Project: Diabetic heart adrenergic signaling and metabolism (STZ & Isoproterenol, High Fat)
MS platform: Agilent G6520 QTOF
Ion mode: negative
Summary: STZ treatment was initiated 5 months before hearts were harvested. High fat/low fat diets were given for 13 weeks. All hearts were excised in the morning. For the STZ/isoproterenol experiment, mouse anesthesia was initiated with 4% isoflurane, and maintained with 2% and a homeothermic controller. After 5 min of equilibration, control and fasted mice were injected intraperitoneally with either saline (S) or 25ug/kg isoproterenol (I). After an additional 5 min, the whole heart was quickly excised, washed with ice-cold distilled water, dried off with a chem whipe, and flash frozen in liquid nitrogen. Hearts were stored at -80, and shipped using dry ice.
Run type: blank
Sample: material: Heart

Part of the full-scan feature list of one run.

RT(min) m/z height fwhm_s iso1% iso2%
1.96 483.220 3.0e3 22 - -
1.96 492.227 2.7e3 8 - -
1.96 502.254 2.7e3 24 - -
1.96 495.197 2.5e3 17 - -
1.96 918.551 2.4e3 15 - -
1.97 464.260 4.3e3 18 36 -
1.97 461.249 3.7e3 19 - -
1.97 588.243 3.2e3 24 - -
1.97 1025.599 3.2e3 15 63 51
1.97 628.314 2.7e3 21 43 -
1.97 520.317 2.6e3 19 - -
1.97 576.296 2.6e3 20 - -
1.97 574.290 2.3e3 21 - -
1.97 482.293 2.1e3 19 - -
1.97 423.232 1.8e3 15 - -
1.97 566.316 1.6e3 12 - -
1.97 607.331 1.4e3 20 - -
1.99 550.294 4.5e3 19 43 -
1.99 407.205 4.1e3 20 23 -
1.99 446.177 3.9e3 15 - -
1.99 1073.616 2.5e3 19 - -
1.99 489.198 1.7e3 10 - -
1.99 568.329 1.6e3 17 - -
1.99 534.287 1.5e3 20 - -
1.99 544.299 1.4e3 20 - -
2.00 590.284 4.0e3 13 45 23
2.00 437.249 2.9e3 19 - -
2.00 570.319 2.7e3 18 - -
2.00 150.047 2.6e3 20 - -
2.00 395.149 2.3e3 17 - -
2.00 482.210 1.6e3 17 - -
2.00 471.215 1.4e3 13 - -
2.02 329.162 2.2e3 20 - -
2.02 447.187 2.0e3 9 - -
2.02 425.213 1.4e3 16 - -
2.04 235.158 5.6e3 14 21 -
2.04 220.136 2.9e3 16 20 -
2.04 474.205 2.0e3 22 - -
2.04 279.028 1.9e3 13 - -
2.04 256.048 1.8e3 14 - -
